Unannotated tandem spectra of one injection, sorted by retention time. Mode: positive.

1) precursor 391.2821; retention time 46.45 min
{"peak_list": {"279.099": 100,"148.958": 99,"113.067": 36,"166.962": 22,"260.993": 22,"71.096": 13,"373.317": 8}}

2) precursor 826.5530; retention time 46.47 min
{"peak_list": {"627.563": 100,"641.567": 40,"808.645": 32,"767.577": 27,"184.088": 11,"725.632": 11,"826.547": 6,"768.576": 6,"741.427": 5,"809.675": 5,"766.558": 5,"643.617": 5}}

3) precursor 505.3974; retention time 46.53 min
{"peak_list": {"487.342": 100,"460.352": 62,"488.218": 52,"283.096": 44,"445.508": 40,"447.172": 27,"489.203": 20,"442.388": 20,"424.293": 17,"281.073": 15,"405.366": 15,"303.174": 15,"417.109": 14,"432.467": 12,"462.547": 11,"333.253": 11,"458.982": 11,"341.930": 11,"473.408": 11,"461.238": 10,"206.016": 9,"486.739": 9,"378.251": 8,"184.040": 8,"283.804": 8,"351.135": 8,"364.374": 8,"475.491": 8,"375.255": 7,"400.377": 7,"471.803": 6,"304.217": 6,"418.788": 6,"343.153": 6,"282.040": 6,"299.108": 6}}

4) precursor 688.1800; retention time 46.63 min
{"peak_list": {"357.066": 100,"355.067": 92,"223.062": 81,"281.049": 53,"299.060": 52,"184.072": 46,"356.069": 44,"301.057": 42,"283.047": 33,"225.044": 30,"285.008": 29,"300.061": 28,"431.085": 23,"282.049": 22,"361.024": 19,"224.062": 19,"359.027": 15,"287.004": 13,"286.008": 12,"343.011": 11,"429.087": 11,"341.017": 9,"360.024": 9,"430.087": 8,"227.038": 7,"547.464": 7,"661.564": 5,"588.820": 5,"149.044": 5,"262.729": 5,"183.828": 5,"226.045": 5,"527.905": 4}}

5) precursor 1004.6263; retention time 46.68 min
{"peak_list": {"986.740": 100,"618.496": 44,"944.721": 40,"987.753": 32,"682.976": 28,"975.436": 27,"699.769": 24,"972.792": 23,"698.637": 20,"700.864": 18,"790.751": 18,"945.461": 16,"803.612": 15,"828.522": 15,"387.307": 15,"778.687": 15,"923.962": 14,"871.380": 14,"806.690": 14,"859.516": 13,"725.335": 13,"818.628": 13,"425.282": 12,"941.776": 11,"934.067": 10,"427.906": 9,"817.514": 9,"772.945": 9,"917.696": 9,"758.665": 9,"602.495": 9,"677.375": 8,"888.250": 8,"577.716": 8,"922.750": 8,"960.606": 8}}

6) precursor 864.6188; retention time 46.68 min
{"peak_list": {"184.072": 100,"237.989": 20,"207.997": 15,"343.193": 12,"222.011": 10,"219.966": 10,"479.181": 9,"146.981": 9,"459.215": 7,"679.553": 7,"720.453": 7,"477.224": 6,"596.467": 5,"237.970": 5,"548.197": 5}}

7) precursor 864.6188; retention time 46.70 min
{"peak_list": {"679.646": 100,"665.601": 94,"846.651": 84,"763.547": 73,"779.547": 57,"560.357": 43,"580.186": 41,"832.534": 27,"805.483": 25,"847.671": 22,"804.501": 19,"806.681": 19,"238.010": 18,"764.590": 14,"777.584": 11,"568.394": 11,"801.690": 10,"591.481": 10,"540.614": 9,"820.812": 9,"723.513": 9,"577.667": 8,"563.248": 8,"623.585": 8,"184.063": 7,"678.706": 7,"808.714": 7,"766.083": 7,"785.190": 7,"772.693": 7,"783.757": 6,"524.435": 6,"371.297": 6,"657.628": 6,"621.635": 6,"790.559": 6}}

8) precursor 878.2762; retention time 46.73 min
{"peak_list": {"355.082": 100,"815.263": 43,"445.140": 29,"503.095": 28,"371.113": 28,"429.106": 26,"281.023": 20,"819.530": 19,"519.158": 13,"791.526": 11,"814.650": 11,"577.204": 11,"341.057": 10,"266.960": 10,"297.195": 6,"222.987": 5,"860.741": 4}}

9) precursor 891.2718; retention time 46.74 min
{"peak_list": {"872.959": 100,"873.857": 71,"705.679": 57,"607.265": 35,"803.841": 34,"830.603": 32,"606.412": 30,"790.633": 27,"793.699": 22,"786.789": 22,"691.551": 21,"605.649": 21,"706.732": 21,"774.704": 20,"603.691": 20,"755.696": 19,"627.522": 19,"609.740": 19,"611.369": 18,"570.820": 18,"578.739": 18,"808.877": 17,"856.342": 17,"816.580": 17,"702.644": 16,"805.729": 16,"486.486": 15,"778.607": 15,"815.284": 15,"855.594": 14,"630.743": 14,"860.741": 14,"765.958": 14,"609.091": 13,"732.762": 13,"827.705": 13}}

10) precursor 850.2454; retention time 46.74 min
{"peak_list": {"222.013": 100,"184.072": 23,"223.016": 18,"120.966": 17,"651.516": 10,"224.017": 7,"124.036": 7,"650.513": 6}}

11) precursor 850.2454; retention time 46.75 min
{"peak_list": {"815.179": 100,"355.047": 76,"221.960": 49,"748.554": 28,"650.556": 28,"503.063": 28,"445.164": 25,"814.341": 22,"371.032": 22,"429.090": 17,"280.966": 16,"577.092": 14,"341.039": 11,"651.579": 10,"222.946": 9,"749.585": 8,"628.700": 7,"519.201": 7,"832.621": 6,"266.898": 5,"649.644": 4,"593.144": 4}}

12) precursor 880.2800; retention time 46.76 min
{"peak_list": {"355.079": 100,"357.085": 71,"817.368": 65,"356.099": 51,"793.613": 49,"447.168": 28,"371.188": 25,"281.081": 24,"503.199": 23,"431.165": 21,"505.220": 19,"816.625": 19,"445.226": 18,"373.225": 17,"429.163": 16,"430.186": 15,"579.250": 14,"283.085": 13,"504.219": 13,"341.109": 12,"372.145": 12,"184.047": 12,"820.569": 11,"267.034": 11,"521.244": 9,"446.177": 8,"578.465": 8,"282.092": 8,"343.076": 8,"519.223": 8,"821.607": 7,"342.170": 7,"577.212": 7,"861.677": 6,"222.874": 5,"815.758": 5}}

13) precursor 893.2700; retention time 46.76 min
{"peak_list": {"808.670": 100,"605.578": 100,"747.582": 77,"611.644": 74,"875.608": 66,"707.737": 54,"837.484": 49,"811.754": 49,"632.570": 43,"834.570": 41,"564.280": 40,"627.615": 37,"792.572": 37,"748.632": 34,"753.546": 32,"780.832": 31,"608.257": 31,"861.615": 31,"752.654": 29,"772.502": 28,"835.627": 26,"811.045": 25,"872.020": 24,"817.858": 24,"857.607": 23,"765.635": 23,"539.498": 23,"833.788": 22,"661.391": 22,"609.344": 22,"565.330": 21,"708.762": 19,"289.936": 18,"829.764": 18,"553.381": 17,"587.409": 17}}

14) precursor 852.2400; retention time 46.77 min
{"peak_list": {"817.143": 100,"355.085": 24,"357.057": 21,"356.099": 16,"373.092": 9,"505.154": 9,"793.549": 9,"371.117": 9,"281.034": 8,"445.136": 8,"579.156": 7,"429.117": 7,"447.205": 6,"431.178": 6,"372.187": 5,"503.192": 5,"341.047": 4,"504.208": 4}}

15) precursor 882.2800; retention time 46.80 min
{"peak_list": {"357.084": 100,"819.246": 65,"794.558": 52,"356.073": 47,"795.644": 45,"355.010": 44,"358.085": 36,"447.210": 26,"431.143": 24,"359.000": 23,"505.249": 19,"372.098": 18,"373.295": 17,"448.168": 16,"283.088": 15,"818.242": 14,"449.205": 14,"520.967": 14,"269.018": 13,"207.037": 13,"433.135": 13,"504.307": 13,"343.069": 12,"374.259": 12,"507.141": 12,"864.509": 11,"581.250": 11,"577.524": 10,"281.140": 10,"281.964": 10,"371.191": 9,"822.597": 9,"817.106": 8,"523.370": 8,"580.008": 8,"361.180": 8}}

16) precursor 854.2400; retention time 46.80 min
{"peak_list": {"819.145": 100,"357.094": 29,"356.115": 12,"794.557": 12,"795.607": 11,"358.125": 10,"355.026": 10,"447.196": 9,"373.184": 8,"505.153": 7,"817.903": 7,"359.097": 6,"669.671": 6,"506.170": 6,"803.094": 6,"767.620": 6,"507.143": 5,"431.144": 5,"578.993": 5,"281.025": 5,"372.230": 5,"580.297": 5,"581.127": 4,"504.097": 4}}

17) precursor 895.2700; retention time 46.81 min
{"peak_list": {"710.740": 100,"835.628": 82,"836.911": 57,"834.687": 54,"651.747": 51,"877.856": 42,"810.643": 40,"876.836": 38,"752.716": 34,"850.963": 34,"709.723": 31,"613.621": 26,"838.586": 26,"849.931": 23,"750.657": 22,"449.259": 22,"837.682": 21,"597.596": 21,"588.450": 20,"809.721": 20,"688.019": 19,"614.344": 18,"629.686": 18,"765.848": 17,"607.597": 17,"628.628": 16,"649.385": 16,"858.649": 15,"594.218": 15,"677.774": 14,"797.657": 14,"566.265": 14,"694.521": 13,"644.429": 13,"807.708": 13,"819.079": 13}}

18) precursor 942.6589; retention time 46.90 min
{"peak_list": {"924.769": 100,"797.692": 54,"925.571": 27,"649.491": 24,"857.542": 19,"702.432": 18,"802.584": 17,"690.384": 16,"666.342": 16,"890.641": 15,"254.159": 15,"572.848": 14,"754.726": 14,"548.368": 14,"813.637": 14,"901.017": 14,"309.251": 13,"640.778": 12,"759.730": 12,"763.777": 12,"287.123": 11,"878.522": 11,"654.752": 11,"883.468": 11,"616.642": 11,"838.777": 11,"839.482": 10,"869.195": 10,"792.624": 9,"551.429": 9,"455.880": 9,"278.220": 9,"592.518": 8,"515.509": 8,"904.418": 8,"854.814": 8}}

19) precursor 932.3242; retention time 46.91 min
{"peak_list": {"286.989": 100,"287.992": 12}}

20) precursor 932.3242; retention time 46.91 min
{"peak_list": {"287.033": 100,"914.817": 24,"287.961": 21,"627.628": 20,"874.663": 18,"647.517": 12,"872.609": 11,"845.525": 11,"914.049": 10,"847.629": 8,"873.592": 8,"671.219": 7,"648.451": 6,"896.668": 6,"808.609": 6,"901.797": 5,"653.666": 4,"629.547": 4,"844.587": 4}}

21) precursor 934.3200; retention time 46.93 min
{"peak_list": {"287.084": 100,"674.684": 89,"916.716": 49,"649.439": 30,"652.931": 20,"288.027": 19,"872.696": 19,"875.002": 19,"915.962": 18,"875.854": 16,"628.555": 15,"873.778": 15,"692.614": 14,"772.666": 14,"787.607": 13,"650.395": 13,"629.589": 13,"847.749": 12,"283.071": 11,"852.681": 11,"740.610": 11,"828.507": 9,"627.628": 9,"326.173": 9,"332.186": 8,"342.330": 8,"683.593": 8,"408.423": 8,"735.666": 8,"632.544": 8,"891.680": 7,"902.872": 7,"673.730": 7,"804.743": 7,"460.295": 7,"886.864": 7}}

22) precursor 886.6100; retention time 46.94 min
{"peak_list": {"828.627": 100,"701.681": 55,"868.628": 39,"629.712": 39,"283.080": 33,"626.627": 25,"827.530": 21,"785.657": 21,"799.726": 18,"258.034": 18,"740.674": 18,"628.698": 15,"798.159": 12,"826.669": 11,"604.687": 11,"602.312": 9,"867.976": 9,"625.526": 8,"259.033": 7,"603.705": 7,"869.668": 6,"850.613": 6,"836.721": 6,"627.532": 6,"769.600": 5,"842.731": 5,"855.017": 5,"447.367": 5,"359.035": 5,"283.985": 5,"804.640": 5,"823.315": 5,"799.028": 5,"745.646": 4,"683.672": 4,"752.821": 4}}

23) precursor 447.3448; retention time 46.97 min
{"peak_list": {"289.029": 100,"141.035": 63,"307.109": 30,"85.088": 16,"99.078": 13,"431.083": 9,"148.935": 7}}

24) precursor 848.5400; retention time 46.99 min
{"peak_list": {"221.981": 100,"747.541": 73,"649.571": 71,"604.605": 23,"627.610": 18,"603.589": 4}}

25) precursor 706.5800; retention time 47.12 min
{"peak_list": {"184.072": 100,"185.076": 15,"186.077": 12}}

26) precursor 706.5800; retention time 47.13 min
{"peak_list": {"183.976": 100,"184.957": 28,"185.985": 24,"688.550": 17}}

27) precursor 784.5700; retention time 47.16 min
{"peak_list": {"183.995": 100,"184.991": 22,"725.545": 14,"726.616": 8,"643.538": 8,"185.941": 8,"766.666": 6,"724.643": 6,"741.307": 4}}

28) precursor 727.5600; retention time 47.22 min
{"peak_list": {"544.494": 100,"543.492": 33,"668.486": 32,"146.981": 23,"542.487": 13,"667.483": 6,"504.503": 4}}

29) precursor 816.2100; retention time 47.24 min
{"peak_list": {"183.967": 100,"674.584": 87,"631.573": 81,"798.768": 54,"675.585": 52,"797.735": 36,"630.600": 31,"629.605": 15,"184.925": 13,"756.508": 12,"673.530": 9,"546.460": 9,"757.622": 9,"731.645": 7,"758.576": 7,"779.712": 7,"783.734": 6,"544.589": 6,"715.395": 5,"780.779": 5,"799.813": 5,"518.320": 5,"632.598": 5,"784.776": 5,"545.431": 5,"628.598": 4}}

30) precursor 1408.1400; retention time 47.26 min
{"peak_list": {"704.620": 100,"887.696": 73,"705.597": 60,"703.625": 59,"888.677": 53,"886.716": 28,"718.707": 5}}

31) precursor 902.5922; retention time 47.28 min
{"peak_list": {"604.680": 100,"884.459": 64,"603.499": 28,"843.544": 27,"719.611": 25,"642.629": 23,"870.738": 21,"844.671": 16,"514.414": 13,"857.711": 12,"826.555": 11,"839.722": 10,"513.358": 10,"866.751": 9,"815.586": 9,"470.334": 9,"842.694": 9,"717.681": 8,"885.174": 8,"726.583": 8,"627.716": 8,"767.481": 8,"828.660": 7,"822.399": 7,"893.396": 7,"456.389": 7,"625.600": 6,"703.601": 6,"885.934": 6,"601.469": 6,"873.104": 6,"683.829": 6,"512.418": 5,"434.228": 5,"351.308": 5,"867.747": 5}}

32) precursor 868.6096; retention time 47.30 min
{"peak_list": {"683.618": 100,"611.575": 62,"850.715": 49,"258.047": 39,"809.702": 29,"725.661": 28,"767.658": 22,"810.658": 18,"824.650": 15,"653.572": 13,"836.382": 12,"770.740": 10,"685.084": 10,"849.810": 9,"808.653": 8,"805.821": 8,"324.338": 8,"783.646": 8,"564.350": 7,"669.718": 7,"480.430": 6,"726.793": 6,"823.563": 5,"838.780": 5,"612.435": 5,"584.200": 5,"184.139": 5,"497.465": 5,"769.958": 5,"628.319": 5,"852.004": 5,"792.562": 4,"781.688": 4}}

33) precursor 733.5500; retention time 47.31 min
{"peak_list": {"183.972": 100,"184.929": 18,"674.519": 11,"715.648": 8,"185.932": 4}}

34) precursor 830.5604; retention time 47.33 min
{"peak_list": {"183.979": 100,"770.505": 46,"771.558": 21,"812.669": 17,"645.584": 7,"646.600": 7,"502.299": 7,"811.641": 6,"769.612": 6,"586.584": 5,"772.557": 5,"647.638": 5}}

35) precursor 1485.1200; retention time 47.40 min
{"peak_list": {"965.646": 100,"782.644": 77,"703.609": 47,"796.722": 8}}

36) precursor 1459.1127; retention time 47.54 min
{"peak_list": {"940.674": 100,"939.645": 78,"756.615": 75,"757.628": 74,"704.649": 46,"703.595": 42,"730.533": 18,"770.707": 10,"771.584": 8}}

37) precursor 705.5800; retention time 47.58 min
{"peak_list": {"184.072": 100,"185.076": 26,"186.077": 11}}

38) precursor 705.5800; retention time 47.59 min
{"peak_list": {"184.029": 100,"185.013": 30,"687.632": 17,"186.018": 14}}

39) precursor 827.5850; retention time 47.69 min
{"peak_list": {"769.612": 100,"809.711": 64,"642.614": 28,"184.044": 27,"645.538": 27,"768.549": 22,"628.715": 16,"810.610": 15,"767.607": 13,"529.358": 10,"306.031": 8,"308.031": 6,"726.622": 6,"643.664": 6,"704.552": 5,"808.946": 5,"307.025": 5,"770.708": 4,"766.900": 4,"764.771": 4,"686.880": 4}}

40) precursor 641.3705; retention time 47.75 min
{"peak_list": {"355.318": 100,"194.995": 60,"623.644": 18,"578.524": 14,"622.834": 13,"560.505": 12,"582.724": 12,"583.636": 10,"605.457": 9,"624.614": 8,"311.307": 8,"283.348": 7,"596.502": 6,"595.552": 6,"581.764": 5,"543.312": 5,"379.333": 5,"409.413": 5,"518.530": 5,"526.409": 5,"547.081": 4,"565.503": 4,"383.333": 4}}

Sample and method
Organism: Mus musculus
Mass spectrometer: LTQ Orbitrap Velos
Preparation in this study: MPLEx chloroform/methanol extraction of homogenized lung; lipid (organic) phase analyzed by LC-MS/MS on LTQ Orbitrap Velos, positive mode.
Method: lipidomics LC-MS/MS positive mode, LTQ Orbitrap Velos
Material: lung
Time: 2 days
Title: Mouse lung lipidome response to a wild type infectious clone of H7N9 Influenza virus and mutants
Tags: omics, lipidomics, H7N9
